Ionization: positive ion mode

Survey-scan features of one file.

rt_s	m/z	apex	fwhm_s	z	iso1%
411	437.190	2.8e3	2	1	29
412	496.374	2.4e3	3	-	-
412	494.359	4.5e3	1	1	27
412	472.400	4.4e3	3	1	27
412	218.148	2.2e3	3	-	-
413	360.361	1.3e4	3	1	23
413	520.276	3.9e3	3	1	30
413	166.104	2.0e3	9	-	-
413	504.306	9.7e3	3	1	24
413	260.641	6.7e3	3	-	-
413	285.241	3.4e3	3	-	-
413	330.245	3.2e3	4	-	-
414	369.127	2.5e3	3	-	-
414	391.278	2.2e3	3	1	41
414	323.639	2.4e3	3	2	52
415	281.662	1.5e4	3	2	25
415	266.935	2.3e3	8	-	-
415	608.324	5.5e3	3	1	36
415	229.142	3.4e3	6	-	-
415	354.283	2.9e3	47	-	-
415	282.903	3.5e3	10	-	-
415	440.370	3.1e3	3	1	27
416	547.446	5.5e3	2	1	39
416	790.562	2.4e3	5	-	-
416	169.047	2.9e3	9	-	-
416	167.986	2.5e3	16	-	-
416	433.262	2.4e3	2	-	-
416	273.914	4.1e3	6	-	-
416	437.196	3.5e3	7	1	27
417	115.963	5.2e3	152	-	-
417	476.369	4.7e3	3	-	-
417	125.083	4.7e3	3	-	-
417	450.291	3.9e3	13	1	17
417	277.216	2.4e3	3	-	-
417	117.959	2.3e3	71	-	-
417	229.139	3.4e3	8	-	-
417	166.108	2.0e3	14	-	-
417	504.344	2.6e3	3	-	-
417	238.943	2.1e3	32	-	-
418	217.104	6.1e3	4	-	-
